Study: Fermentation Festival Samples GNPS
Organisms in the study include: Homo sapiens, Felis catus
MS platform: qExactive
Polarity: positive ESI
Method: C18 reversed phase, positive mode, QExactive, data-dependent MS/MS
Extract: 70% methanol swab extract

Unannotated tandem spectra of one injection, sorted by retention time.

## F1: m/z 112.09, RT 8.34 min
100.9572	4
104.9517	1
112.0872	100

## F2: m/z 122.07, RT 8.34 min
103.9559	1
107.0732	2
122.0713	100

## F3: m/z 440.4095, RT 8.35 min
101.0438	2
109.1014	11
111.1166	4
121.1012	82
122.8387	3
123.1165	5
139.1116	100
141.9459	3
335.8502	2
397.7817	3

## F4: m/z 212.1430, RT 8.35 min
120.0807	25
171.0987	5
181.1009	21
212.1431	100

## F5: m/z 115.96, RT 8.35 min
114.0493	100

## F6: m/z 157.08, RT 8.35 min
102.9828	2
115.9641	100
133.9745	15
139.1115	2
157.0836	61

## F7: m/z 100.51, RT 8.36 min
100.0508	2
100.0760	100
100.1124	8

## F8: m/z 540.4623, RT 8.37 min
101.0600	51
105.0700	18
107.0855	3
111.0808	4
113.0600	53
119.0856	10
125.0600	9
129.0548	26
131.0704	3
133.1011	67
147.1167	23
151.1115	22
157.1010	23
165.1270	14
175.1116	85
193.1221	100
204.2280	2
211.1325	54
250.2536	4
447.3446	8
461.3013	2
522.4509	5

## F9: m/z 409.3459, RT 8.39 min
107.0495	2
107.0858	1
109.1015	6
119.0857	1
121.0647	4
121.1008	1
123.1168	2
133.1008	1
135.1169	1
137.1323	3
145.1014	1
147.0803	11
159.0803	1
161.0958	2
161.1328	2
163.1482	1
173.0959	15
191.1791	1
257.0441	5
269.1888	6
391.3353	2
409.3457	100

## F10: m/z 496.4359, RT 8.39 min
107.0853	9
121.0650	12
121.1022	7
131.0848	5
133.0863	9
133.1015	11
135.1169	54
149.1323	39
159.1169	39
177.1271	100
195.1375	42
431.2896	6
478.4230	6

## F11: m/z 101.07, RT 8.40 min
101.0348	27
101.0713	100
101.0792	18
101.1076	21

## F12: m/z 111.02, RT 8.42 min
110.0713	3
111.0442	4
111.0560	4
111.0669	4
111.0918	100

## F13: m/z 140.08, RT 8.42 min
111.0916	1
116.9720	100
122.0713	26
123.0554	2
123.0916	4
126.9676	1
140.0815	38

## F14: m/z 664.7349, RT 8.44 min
133.0861	1
190.1864	1
227.0942	1
227.2002	41
254.2840	17
268.2964	1
282.3149	17
296.3300	1
344.2962	1
464.5203	2
492.5483	17
494.5652	9
496.2591	1
506.0280	1
510.5600	100
538.5934	2
540.6025	1
625.0613	1

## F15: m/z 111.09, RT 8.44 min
102.9565	1
111.0918	100

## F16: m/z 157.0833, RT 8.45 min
115.9642	100
121.1527	2
133.9743	19
139.0756	2
139.1124	3
140.1176	3
157.0838	75

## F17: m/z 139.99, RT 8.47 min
116.9720	100
122.0713	30
123.0555	1
123.0918	5
139.9876	4

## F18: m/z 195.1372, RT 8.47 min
101.0600	91
105.0702	31
107.0858	70
109.0651	31
109.1017	8
113.0599	29
119.0858	22
121.0648	10
121.1013	42
123.0806	8
123.1168	16
131.0854	19
133.0863	9
133.1011	35
135.1166	45
139.1119	7
149.1321	55
151.1117	68
159.1166	100
167.0703	41
177.1268	32
195.1379	45

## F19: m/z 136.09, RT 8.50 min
108.0888	2
109.0111	7
109.0763	32
119.0606	3
136.0867	100

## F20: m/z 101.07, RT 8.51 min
101.0349	33
101.0713	100
101.0792	13
101.1077	26

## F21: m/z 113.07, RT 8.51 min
106.9959	4
113.0712	100

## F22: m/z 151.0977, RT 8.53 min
105.0704	1
107.0606	1
107.0857	6
108.0557	2
109.0646	4
109.0761	9
109.1012	3
110.0715	49
111.0544	1
111.0793	62
113.8914	1
123.0802	1
123.1172	2
124.0870	15
133.1006	2
134.0713	11
151.0976	100

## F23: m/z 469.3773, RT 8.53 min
104.9718	35
287.1728	57
469.3791	100

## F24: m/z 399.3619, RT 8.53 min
107.0855	9
109.0650	100
109.1014	18
111.1170	7
121.1015	13
123.0805	12
123.1169	10
135.1167	12
137.1325	8
149.1324	12
159.1163	9
163.1117	10
163.1481	17
177.1272	28
177.1637	7
191.1794	9
213.1628	7
241.1952	12
255.2110	7
303.3032	16
381.3512	32
399.3614	74

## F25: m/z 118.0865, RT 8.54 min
100.1123	18
118.0863	100

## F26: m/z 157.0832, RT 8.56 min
111.0748	5
111.0921	4
114.1029	5
115.9642	100
133.9745	18
139.1118	6
140.1173	4
157.0838	88

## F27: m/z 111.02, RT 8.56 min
110.0715	4
111.0443	3
111.0556	2
111.0674	3
111.0919	100

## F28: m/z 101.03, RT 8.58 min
101.0349	51
101.0712	100
101.0792	18
101.1076	41

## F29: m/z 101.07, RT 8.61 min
101.0348	57
101.0713	100
101.0792	16
101.1076	37

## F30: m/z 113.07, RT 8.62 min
113.0598	27
113.0711	87
113.0840	13
113.0903	79
113.1074	100

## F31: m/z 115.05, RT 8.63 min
114.9420	4
115.0503	65
115.0755	19
115.0869	32
115.0949	100
115.1233	24
115.1311	5

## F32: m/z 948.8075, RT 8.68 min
197.0117	17
213.0065	22
214.9856	25
229.0012	100
232.9969	9
240.9831	17
247.0118	16
254.9621	24
254.9983	21
256.9778	13
267.0892	17
268.9788	12
281.1058	24
283.0854	11
297.0999	5
299.0805	10
325.0759	24
339.0937	12
435.2774	13
493.2706	5
601.4839	57
769.6725	61

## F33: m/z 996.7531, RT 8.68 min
147.1197	51
197.0116	18
209.0482	35
213.0060	24
214.9851	29
229.0010	100
240.9839	16
247.0128	27
254.9629	28
254.9985	22
267.0899	22
268.9779	18
281.1042	34
283.0851	26
293.1419	40
325.0762	70
339.0919	39
379.2514	22
409.1729	36
433.2968	70
493.2628	24
601.4870	67

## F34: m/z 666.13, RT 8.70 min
117.0911	11
254.2832	12
255.2876	7
282.3150	17
283.3181	10
380.2467	9
389.2509	10
409.2673	14
438.2872	19
438.7887	7
447.2929	14
467.3063	13
467.8110	7
493.5541	16
495.5694	6
496.3273	12
505.3336	8
510.5593	30
511.5633	100
525.3477	7
563.3760	9
621.4201	9

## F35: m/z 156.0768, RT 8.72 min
110.0715	100
111.0921	3
112.0869	2
114.0662	18
135.9854	2
138.0656	2
138.1024	3
139.0739	45
139.1228	4
156.0791	12

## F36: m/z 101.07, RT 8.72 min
100.9777	1
101.0349	65
101.0713	100
101.0793	17
101.1077	53

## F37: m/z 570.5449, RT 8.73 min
109.1012	18
111.1172	5
123.1170	5
171.1253	3
227.8502	3
272.2576	22
280.2992	44
298.3100	100
534.5234	25
552.5341	99

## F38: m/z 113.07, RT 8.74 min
113.0229	2
113.0596	14
113.0712	55
113.0836	10
113.0902	75
113.1074	100

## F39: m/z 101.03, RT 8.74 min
101.0349	58
101.0713	100
101.0792	18
101.1077	48

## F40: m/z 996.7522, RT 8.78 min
147.1197	54
197.0112	10
209.0480	43
213.0060	24
214.9848	20
217.1979	10
229.0011	100
247.0114	27
254.9617	20
254.9985	22
267.0895	28
281.1052	50
283.0838	17
293.1412	35
325.0764	67
339.0926	29
379.2515	18
409.1710	41
411.1868	10
433.2985	52
493.2635	18
601.4856	66

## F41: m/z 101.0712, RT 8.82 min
101.0349	55
101.0712	100
101.0792	19
101.1076	41

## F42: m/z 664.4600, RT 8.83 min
254.2835	4
282.3151	5
327.0759	2
383.1403	5
384.1437	6
439.2024	20
440.2060	34
492.5494	5
494.5646	2
495.2650	39
496.2684	100
510.5598	30
551.3281	4
552.3309	19
608.3926	2

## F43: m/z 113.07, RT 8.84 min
113.0600	13
113.0713	53
113.0837	11
113.0904	69
113.1074	100

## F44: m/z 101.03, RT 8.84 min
101.0349	55
101.0713	100
101.0792	15
101.1076	45

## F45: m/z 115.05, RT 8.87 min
115.0502	38
115.0755	17
115.0869	18
115.0947	100
115.1232	9
115.1306	3

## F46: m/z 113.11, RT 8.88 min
113.0603	12
113.0713	52
113.0837	12
113.0904	73
113.1075	100

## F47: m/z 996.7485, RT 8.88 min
147.1199	60
209.0477	45
213.0054	31
214.9854	24
229.0010	96
240.9824	22
247.0110	24
254.9615	26
254.9984	21
267.0897	32
281.1052	28
283.0844	25
293.1411	40
297.0993	20
325.0768	63
339.0586	11
339.0926	39
379.2507	27
409.1728	39
411.1861	18
433.2979	74
601.4837	100

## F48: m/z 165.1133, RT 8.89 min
107.0606	10
109.0761	4
110.0715	2
111.0794	5
111.0919	11
112.0870	2
119.0857	2
121.0763	2
122.0713	20
123.0663	10
123.0799	4
123.0918	12
124.0505	3
124.0870	57
125.0948	13
136.0865	2
137.0599	5
137.0958	6
138.1025	10
147.0802	4
148.0866	33
165.1134	100

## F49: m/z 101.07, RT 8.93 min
101.0349	61
101.0713	100
101.0792	18
101.1076	38

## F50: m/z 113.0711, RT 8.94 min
111.0920	3
113.0711	100

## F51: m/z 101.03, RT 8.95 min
101.0348	65
101.0610	13
101.0712	100
101.0791	21
101.1075	42

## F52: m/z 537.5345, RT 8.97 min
281.2947	20
282.2787	100
299.0606	2
299.3051	13

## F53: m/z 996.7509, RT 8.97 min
147.1198	50
209.0479	44
213.0065	30
214.9856	18
229.0010	100
247.0111	22
254.9627	32
254.9989	27
267.0892	25
268.9779	20
281.1042	39
283.0843	20
293.1411	42
297.0991	29
299.0791	19
325.0774	56
339.0918	46
379.2509	23
409.1696	41
433.2978	67
493.2638	15
601.4867	76

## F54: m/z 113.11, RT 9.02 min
113.0600	13
113.0712	52
113.0837	13
113.0903	80
113.1074	100

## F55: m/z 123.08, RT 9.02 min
109.7034	5
112.2286	5
115.2462	5
123.0793	100

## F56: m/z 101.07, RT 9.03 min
101.0348	70
101.0712	100
101.0792	22
101.1076	42

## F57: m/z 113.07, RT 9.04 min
113.0598	15
113.0712	56
113.0836	15
113.0903	66
113.1074	100

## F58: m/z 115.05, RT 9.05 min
115.0501	57
115.0755	22
115.0870	28
115.0950	100
115.1233	21

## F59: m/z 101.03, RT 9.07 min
101.0349	65
101.0712	100
101.0791	19
101.1077	40

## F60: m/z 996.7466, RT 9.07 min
147.1198	48
209.0476	35
213.0068	31
214.9850	26
229.0011	100
240.9836	18
247.0116	22
254.9629	25
254.9989	24
267.0893	23
281.1050	38
283.0842	21
293.1414	39
297.1002	18
325.0762	58
327.0933	18
339.0927	46
379.2520	23
409.1704	38
433.2970	68
493.2639	19
601.4841	93

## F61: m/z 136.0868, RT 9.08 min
107.0606	1
108.0557	1
108.0892	1
109.0109	2
109.0762	30
119.0603	5
121.1005	1
136.0868	100

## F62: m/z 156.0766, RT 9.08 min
110.0715	100
112.0875	2
113.1074	2
114.0661	14
114.1026	2
115.0501	2
138.0656	2
138.1014	2
139.0738	23
139.1228	3
156.0793	11

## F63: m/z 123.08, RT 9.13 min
123.0667	14
123.0794	100
123.0917	74
123.1168	5
